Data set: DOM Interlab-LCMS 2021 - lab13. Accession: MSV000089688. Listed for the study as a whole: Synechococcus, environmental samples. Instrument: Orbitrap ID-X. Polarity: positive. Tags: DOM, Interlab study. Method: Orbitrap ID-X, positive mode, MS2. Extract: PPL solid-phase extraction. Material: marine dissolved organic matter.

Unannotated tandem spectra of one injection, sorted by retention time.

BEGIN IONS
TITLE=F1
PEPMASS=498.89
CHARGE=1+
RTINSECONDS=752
71.16 173
85.19 209
89.15 999
133.22 745
173.55 125
177.29 230
243.47 121
255.48 75
270.55 100
283.46 122
287.54 80
327.53 242
481.85 725
482.86 270
498.75 84
498.78 121
498.89 197
498.98 300
END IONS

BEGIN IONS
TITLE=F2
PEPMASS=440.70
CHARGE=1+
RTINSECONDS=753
79.13 242
93.13 144
93.16 254
95.18 215
105.17 227
107.19 668
113.17 198
117.19 419
131.22 534
133.23 420
145.24 274
159.22 507
159.27 212
163.24 215
173.30 999
201.33 455
233.38 232
440.68 103
END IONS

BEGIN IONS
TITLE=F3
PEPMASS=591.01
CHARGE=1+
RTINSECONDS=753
85.19 191
89.15 782
109.21 102
115.19 114
121.18 183
133.22 675
133.23 123
147.23 175
165.25 215
177.29 253
247.45 231
248.45 216
291.52 298
292.52 380
336.60 132
448.71 156
574.97 999
575.98 329
END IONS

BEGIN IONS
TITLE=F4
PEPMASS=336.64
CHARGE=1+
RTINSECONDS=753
71.16 148
85.19 110
87.13 330
89.15 481
95.18 74
109.21 151
121.22 80
123.24 62
130.22 54
133.22 95
137.23 59
149.28 57
151.25 999
305.51 79
319.58 58
319.60 60
END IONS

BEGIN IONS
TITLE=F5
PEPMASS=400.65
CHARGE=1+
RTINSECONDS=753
81.15 347
93.16 321
95.18 410
107.19 443
109.21 311
113.15 490
115.17 774
119.20 373
135.25 299
145.21 742
173.54 340
231.39 309
287.43 334
319.49 459
333.57 515
351.55 999
351.60 362
400.67 352
END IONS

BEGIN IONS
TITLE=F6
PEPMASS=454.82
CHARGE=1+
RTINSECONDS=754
71.16 162
73.14 44
83.17 44
85.19 212
89.15 999
107.19 41
130.22 95
133.22 570
163.24 171
177.29 216
239.39 106
243.47 129
257.43 91
283.46 333
287.54 59
437.78 850
438.79 229
454.82 76
END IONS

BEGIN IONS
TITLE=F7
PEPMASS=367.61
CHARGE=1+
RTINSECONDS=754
69.14 70
81.15 85
89.15 150
95.18 107
107.19 68
109.21 84
121.22 105
133.22 58
137.23 259
139.25 71
195.32 75
196.32 62
217.36 64
350.56 92
350.65 179
367.61 999
END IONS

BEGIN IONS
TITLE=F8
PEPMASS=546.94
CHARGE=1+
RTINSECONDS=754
85.19 193
89.15 847
121.18 308
133.22 843
147.23 122
165.25 314
173.54 193
177.29 223
209.32 217
247.45 351
291.52 551
335.59 116
403.63 410
404.64 143
529.90 999
530.90 565
546.85 106
546.94 450
END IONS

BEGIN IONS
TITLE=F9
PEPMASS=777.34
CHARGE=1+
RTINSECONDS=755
87.13 110
89.15 919
130.21 55
133.22 999
173.54 388
173.55 126
175.27 66
177.29 359
187.30 48
215.02 43
221.36 126
228.37 45
309.50 74
353.57 73
591.94 715
592.95 301
679.24 45
777.34 562
END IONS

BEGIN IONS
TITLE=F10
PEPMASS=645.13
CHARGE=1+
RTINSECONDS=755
87.13 72
89.15 999
95.18 67
109.21 68
111.19 51
130.21 58
133.22 800
137.23 52
146.85 49
147.26 70
151.22 50
173.54 76
177.29 293
221.36 68
459.74 739
460.74 132
645.04 67
645.13 369
END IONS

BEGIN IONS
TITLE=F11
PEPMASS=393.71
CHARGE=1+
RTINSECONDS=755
71.16 83
85.19 80
89.15 443
95.18 49
109.21 48
133.22 241
173.54 54
177.29 51
195.32 270
227.43 999
239.39 90
257.43 110
258.43 261
353.56 96
361.60 56
393.65 493
393.69 66
393.71 50
END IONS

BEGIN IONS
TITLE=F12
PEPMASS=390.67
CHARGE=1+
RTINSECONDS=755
69.14 46
71.16 48
85.19 40
89.15 233
95.18 48
109.21 47
121.22 45
133.22 125
135.25 91
149.17 32
153.28 57
173.55 49
239.39 44
257.43 999
258.43 119
285.49 41
287.47 63
END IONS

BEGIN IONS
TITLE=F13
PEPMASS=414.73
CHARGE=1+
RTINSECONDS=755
71.16 226
81.15 247
89.15 262
95.18 385
107.19 215
109.21 267
121.18 329
121.22 227
123.24 221
139.18 821
165.25 262
271.42 999
305.55 236
319.58 246
333.57 470
347.60 714
365.63 444
397.69 363
END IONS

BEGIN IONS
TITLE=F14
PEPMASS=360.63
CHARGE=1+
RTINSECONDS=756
81.15 50
95.18 55
109.21 37
111.15 109
121.22 51
205.40 33
223.43 183
233.42 44
251.45 133
261.44 61
279.47 282
280.48 44
297.50 999
298.51 154
311.53 201
312.53 41
END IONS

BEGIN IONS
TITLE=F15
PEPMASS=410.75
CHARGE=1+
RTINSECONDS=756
71.16 192
73.14 41
85.19 159
89.15 999
95.18 47
97.20 54
99.22 37
109.21 51
133.22 578
151.25 56
173.55 41
177.29 100
195.32 62
239.39 376
243.47 84
287.54 35
393.71 815
394.72 189
END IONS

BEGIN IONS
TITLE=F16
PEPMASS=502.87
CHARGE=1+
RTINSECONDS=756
71.16 281
85.19 191
89.15 876
121.18 546
133.22 722
147.23 118
165.25 442
177.29 238
209.32 194
247.45 278
291.52 531
292.52 150
335.59 95
359.56 862
360.57 203
485.83 999
486.83 438
502.87 195
END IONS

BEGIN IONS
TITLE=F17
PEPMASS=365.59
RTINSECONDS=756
71.16 112
85.19 106
89.15 490
107.18 30
109.21 37
121.22 31
130.22 54
133.22 255
151.25 45
173.55 65
177.29 68
195.32 336
347.60 34
349.64 569
365.59 999
365.63 97
END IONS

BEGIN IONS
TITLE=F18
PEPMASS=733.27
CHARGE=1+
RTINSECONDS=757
87.13 96
89.15 999
90.15 31
130.22 52
131.20 36
133.22 898
134.22 50
173.54 38
173.55 88
175.27 46
177.29 267
221.36 44
283.46 35
547.88 612
548.88 211
733.28 519
END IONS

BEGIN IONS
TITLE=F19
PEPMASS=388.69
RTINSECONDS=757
69.14 283
81.15 388
95.18 733
109.21 702
121.22 361
123.24 505
135.25 299
261.48 309
279.51 544
289.50 664
293.54 999
303.53 250
307.53 679
321.56 500
339.59 967
388.64 261
END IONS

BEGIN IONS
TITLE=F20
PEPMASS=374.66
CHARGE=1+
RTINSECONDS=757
67.12 220
81.15 309
95.18 411
109.21 249
123.24 165
135.25 151
229.42 304
247.45 440
249.47 157
265.48 146
275.47 314
279.51 999
280.51 213
293.50 391
311.53 271
325.56 466
END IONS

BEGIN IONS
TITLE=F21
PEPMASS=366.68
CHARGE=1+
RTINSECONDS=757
71.16 197
85.19 190
89.15 999
97.20 35
107.18 45
130.22 34
133.22 430
151.25 72
173.54 36
177.29 114
195.32 545
196.32 38
243.47 57
349.64 717
350.65 163
366.60 80
END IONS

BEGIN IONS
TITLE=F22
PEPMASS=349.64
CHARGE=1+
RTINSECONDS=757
69.14 45
71.16 220
85.19 212
89.15 999
95.18 51
107.18 60
130.22 45
133.22 345
151.25 122
177.29 69
195.32 326
227.43 42
289.50 55
317.53 138
349.58 309
349.64 130
END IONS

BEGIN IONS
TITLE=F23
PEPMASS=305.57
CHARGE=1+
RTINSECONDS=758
71.16 308
85.19 227
89.15 999
107.18 53
130.22 101
133.22 201
151.25 455
END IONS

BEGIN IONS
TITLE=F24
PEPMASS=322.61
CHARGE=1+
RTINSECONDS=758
71.16 244
85.19 223
89.15 999
107.18 49
130.22 44
133.22 310
151.25 940
152.25 40
243.47 42
291.48 60
291.52 62
305.57 400
306.58 55
END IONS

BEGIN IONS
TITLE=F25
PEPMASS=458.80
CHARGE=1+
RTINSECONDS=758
71.16 193
85.19 128
89.15 445
109.21 77
121.18 405
133.22 348
147.23 83
165.25 366
209.32 145
247.45 155
291.52 159
315.49 999
316.50 165
331.59 74
377.64 132
409.70 112
441.76 665
442.76 182
END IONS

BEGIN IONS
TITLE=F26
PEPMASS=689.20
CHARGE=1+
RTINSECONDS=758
87.13 105
89.15 999
90.15 31
130.22 89
131.20 38
133.22 917
134.22 48
177.29 293
221.36 53
283.46 36
503.81 665
504.81 232
689.20 405
END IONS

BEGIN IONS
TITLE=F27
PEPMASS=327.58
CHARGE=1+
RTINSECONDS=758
69.14 38
81.15 63
83.17 42
95.18 55
104.17 66
107.19 41
109.21 48
121.22 40
165.29 38
231.44 72
249.47 226
259.46 41
277.49 999
278.50 127
295.52 59
327.58 278
END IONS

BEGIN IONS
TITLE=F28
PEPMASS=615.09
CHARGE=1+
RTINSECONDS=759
89.15 999
93.16 67
115.23 125
117.21 79
119.20 69
121.22 66
133.22 871
135.25 66
146.84 73
146.85 71
173.33 399
173.54 65
177.29 274
415.67 848
416.67 156
598.05 188
614.95 165
615.09 582
END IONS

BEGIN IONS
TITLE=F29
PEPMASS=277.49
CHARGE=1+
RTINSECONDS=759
81.15 129
93.16 143
95.18 192
107.19 146
109.21 135
119.20 87
121.22 119
123.24 78
133.23 100
135.25 82
165.29 100
173.54 151
179.32 130
231.44 78
249.47 412
277.49 999
END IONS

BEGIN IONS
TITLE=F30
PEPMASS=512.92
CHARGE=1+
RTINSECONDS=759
89.15 829
90.15 52
109.21 52
117.17 68
121.22 49
133.22 834
134.22 63
173.54 143
177.29 203
283.46 81
327.53 999
328.53 213
495.88 82
496.89 47
512.78 56
512.82 111
512.92 154
513.01 116
END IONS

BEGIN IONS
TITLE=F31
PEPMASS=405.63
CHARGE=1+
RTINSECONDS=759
67.12 146
71.16 76
85.15 149
93.16 37
95.14 111
95.18 44
107.19 33
109.21 58
113.17 47
127.20 999
128.21 45
145.24 34
149.17 407
171.27 39
405.60 34
405.63 44
405.66 247
405.70 70
END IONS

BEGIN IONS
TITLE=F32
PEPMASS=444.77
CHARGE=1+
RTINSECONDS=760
95.18 231
109.21 205
121.22 174
144.21 228
176.21 229
299.53 246
317.56 611
327.56 246
333.42 445
335.59 195
345.58 969
346.59 211
349.62 266
363.61 708
377.64 999
378.65 181
395.67 548
409.70 263
END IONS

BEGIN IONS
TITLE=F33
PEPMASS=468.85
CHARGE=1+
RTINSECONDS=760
71.16 37
81.15 43
89.15 739
95.18 58
109.21 64
121.22 41
130.22 36
133.22 573
173.54 90
177.29 153
195.32 48
239.39 93
283.46 999
284.46 145
437.67 35
451.81 96
468.77 37
468.85 46
END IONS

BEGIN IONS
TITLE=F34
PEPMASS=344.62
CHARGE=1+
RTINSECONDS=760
69.14 57
81.15 51
95.18 47
107.19 47
109.21 54
121.22 56
133.23 49
161.29 47
231.44 80
249.47 195
259.46 45
277.49 999
278.50 152
295.52 146
309.55 112
313.55 123
END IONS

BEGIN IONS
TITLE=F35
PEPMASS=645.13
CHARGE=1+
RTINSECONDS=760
87.13 65
89.15 999
130.22 93
131.20 45
133.22 938
134.22 55
173.54 38
177.29 304
221.36 66
283.46 35
327.53 31
371.60 38
415.67 54
459.74 867
460.74 179
645.13 479
END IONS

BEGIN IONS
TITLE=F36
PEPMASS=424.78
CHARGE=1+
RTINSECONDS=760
71.16 64
89.15 606
95.18 66
107.19 54
109.21 78
121.22 63
133.22 484
135.25 49
151.25 57
163.24 84
173.54 87
177.29 59
195.32 89
239.39 999
240.39 82
361.63 50
407.74 132
424.70 56
END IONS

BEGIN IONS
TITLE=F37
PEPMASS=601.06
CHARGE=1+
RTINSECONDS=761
87.13 56
89.15 999
90.15 177
130.22 81
133.22 893
134.22 234
173.54 112
177.29 246
178.29 75
221.36 54
327.53 41
371.60 33
415.67 472
416.67 737
417.67 160
585.02 34
END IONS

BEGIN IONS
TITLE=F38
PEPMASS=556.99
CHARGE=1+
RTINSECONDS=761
87.13 41
89.15 939
90.15 43
133.22 836
134.22 57
173.55 38
177.29 267
178.29 31
221.36 43
283.46 55
327.53 70
371.60 999
372.60 260
539.95 37
556.99 256
END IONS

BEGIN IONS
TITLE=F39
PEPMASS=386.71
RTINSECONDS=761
69.14 272
81.15 296
95.18 534
107.19 220
109.21 577
121.22 345
123.24 378
135.25 265
149.28 320
151.30 369
305.51 395
319.54 236
319.58 402
337.57 241
337.61 999
345.43 164
345.55 296
386.68 94
END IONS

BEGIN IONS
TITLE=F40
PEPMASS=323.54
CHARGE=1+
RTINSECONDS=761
71.16 83
81.15 65
95.18 40
99.18 43
107.19 60
109.21 59
165.25 95
173.55 40
193.31 999
194.32 88
263.46 37
263.50 60
291.48 222
291.52 140
292.49 37
323.58 52
END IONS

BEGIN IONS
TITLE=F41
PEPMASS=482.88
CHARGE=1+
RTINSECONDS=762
71.16 59
89.15 828
95.18 71
109.21 59
119.20 44
121.22 65
133.22 568
147.26 51
173.54 115
177.29 186
255.43 46
283.46 999
284.46 158
465.73 45
465.84 111
466.84 54
482.77 54
482.88 52
END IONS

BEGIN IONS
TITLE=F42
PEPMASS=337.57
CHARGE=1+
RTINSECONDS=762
69.14 66
95.18 62
109.21 57
151.23 65
161.29 59
173.54 62
193.31 60
221.37 81
231.44 60
235.40 73
249.43 129
277.49 510
278.50 59
305.51 999
306.52 160
337.57 56
END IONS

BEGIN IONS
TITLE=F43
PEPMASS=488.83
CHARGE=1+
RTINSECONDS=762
71.12 508
81.15 425
95.18 545
107.19 244
109.21 450
121.22 331
135.25 268
137.27 725
155.30 952
173.54 241
183.32 392
201.35 291
251.40 270
383.65 247
453.76 999
454.77 370
471.79 598
472.80 271
END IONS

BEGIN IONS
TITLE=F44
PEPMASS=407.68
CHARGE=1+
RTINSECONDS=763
81.15 66
89.15 167
95.18 97
109.21 88
119.20 74
123.24 62
133.22 86
133.23 69
163.24 73
195.32 203
199.37 68
241.46 81
347.60 69
375.63 162
407.62 69
407.65 126
407.68 999
407.72 53
END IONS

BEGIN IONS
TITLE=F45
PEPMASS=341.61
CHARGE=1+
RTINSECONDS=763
69.14 884
83.17 455
95.18 319
97.20 669
109.21 434
111.23 315
121.22 263
123.24 229
137.23 298
155.26 626
179.32 318
245.47 243
263.50 843
291.52 999
309.55 250
327.58 301
341.74 159
END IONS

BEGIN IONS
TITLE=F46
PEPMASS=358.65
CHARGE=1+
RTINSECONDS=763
69.14 537
83.17 297
95.18 310
97.20 477
109.21 316
155.26 469
179.32 202
263.50 684
281.53 512
291.52 630
294.51 409
309.55 999
310.55 220
312.53 260
327.58 684
341.61 203
END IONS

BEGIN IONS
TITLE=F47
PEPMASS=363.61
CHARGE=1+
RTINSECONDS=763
69.14 80
71.16 79
89.15 240
95.18 81
109.21 57
121.22 53
133.22 115
135.25 49
151.25 67
195.32 128
213.40 80
289.50 63
331.56 50
345.58 82
363.44 59
363.56 63
363.61 999
363.65 47
END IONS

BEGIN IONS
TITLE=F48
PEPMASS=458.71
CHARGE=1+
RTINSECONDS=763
95.18 110
109.21 163
119.20 77
121.22 84
123.24 70
135.25 98
149.28 95
191.37 209
205.40 83
222.26 248
236.29 999
237.29 104
377.64 86
380.60 137
409.70 83
440.68 985
441.68 252
458.71 230
END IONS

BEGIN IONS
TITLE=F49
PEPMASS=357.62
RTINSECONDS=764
69.14 116
81.15 103
95.18 159
109.21 108
121.22 116
223.43 210
263.50 94
265.48 171
275.47 167
291.52 120
293.50 999
294.51 197
309.55 192
311.53 514
312.53 110
327.58 124
END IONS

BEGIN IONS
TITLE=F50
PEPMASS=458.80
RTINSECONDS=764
95.18 185
109.21 266
121.22 118
123.24 122
135.25 135
149.28 183
191.37 212
205.40 149
222.26 347
236.29 993
237.29 163
331.59 171
377.64 242
380.60 180
409.70 161
440.68 999
441.68 542
458.71 273
END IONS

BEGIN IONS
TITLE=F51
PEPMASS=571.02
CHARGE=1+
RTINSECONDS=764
87.13 74
89.15 999
95.18 60
107.19 61
109.21 50
121.22 69
131.20 49
133.22 814
134.22 66
177.29 259
371.60 922
372.60 244
385.59 45
553.98 118
554.99 65
570.87 80
570.92 44
571.02 267
END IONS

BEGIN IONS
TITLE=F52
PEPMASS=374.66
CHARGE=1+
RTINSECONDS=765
81.15 48
95.18 67
109.21 43
121.22 47
125.18 45
135.25 44
223.43 184
265.48 163
275.47 179
293.50 858
294.51 169
297.54 61
311.53 999
312.53 186
325.56 312
326.56 67
END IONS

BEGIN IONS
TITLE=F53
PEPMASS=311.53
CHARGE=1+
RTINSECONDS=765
61.90 41
81.15 231
95.18 229
109.21 182
121.22 205
125.18 176
135.18 137
149.28 122
161.26 164
173.54 184
223.43 294
265.48 194
270.55 125
275.47 134
293.50 999
311.47 193
311.51 203
311.53 142
END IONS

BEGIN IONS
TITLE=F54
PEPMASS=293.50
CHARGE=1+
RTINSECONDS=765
67.12 382
69.10 71
69.14 207
81.15 637
83.17 155
93.16 170
95.18 762
109.21 458
121.22 339
123.24 267
125.18 218
133.23 168
146.85 81
265.48 163
293.44 178
293.48 170
293.50 999
293.54 500
END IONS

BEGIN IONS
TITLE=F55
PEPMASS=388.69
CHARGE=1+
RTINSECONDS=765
69.14 146
83.13 163
101.16 236
111.15 999
115.19 652
129.18 522
129.22 156
143.21 847
143.25 146
149.17 136
161.24 735
163.31 205
181.34 184
213.40 207
309.54 161
341.60 149
359.60 302
END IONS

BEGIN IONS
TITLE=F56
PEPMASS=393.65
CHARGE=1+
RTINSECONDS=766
81.15 311
89.15 652
95.18 439
107.19 358
109.21 620
119.20 311
121.22 592
123.24 330
133.23 387
135.25 388
173.55 444
195.32 652
196.32 361
319.58 358
345.59 999
354.76 619
363.61 396
378.71 177
END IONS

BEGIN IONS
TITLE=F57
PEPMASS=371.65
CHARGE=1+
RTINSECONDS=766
67.12 184
81.15 396
83.17 145
95.18 738
109.21 400
121.22 200
123.24 285
135.25 191
261.48 192
279.51 220
289.50 515
293.54 320
307.53 999
308.54 186
323.58 173
339.59 192
371.80 376
END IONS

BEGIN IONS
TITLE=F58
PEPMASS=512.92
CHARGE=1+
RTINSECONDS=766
89.15 714
130.22 72
133.22 725
134.22 54
177.29 175
239.39 41
283.46 49
327.53 999
328.53 202
495.88 35
512.92 129
END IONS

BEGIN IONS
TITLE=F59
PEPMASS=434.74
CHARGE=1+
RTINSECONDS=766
81.15 70
95.18 99
109.21 95
133.23 52
143.21 120
157.28 399
171.31 999
172.31 79
173.55 92
199.33 572
200.33 61
229.37 698
230.37 80
243.40 399
257.43 54
299.52 136
434.73 189
434.76 49
END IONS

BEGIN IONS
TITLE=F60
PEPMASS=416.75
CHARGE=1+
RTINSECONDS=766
81.15 274
95.18 387
109.21 342
121.22 212
177.27 217
183.28 216
227.35 230
289.50 279
317.53 569
331.59 266
335.55 274
349.58 999
349.62 320
367.61 315
381.68 166
385.64 357
399.65 235
416.66 139
END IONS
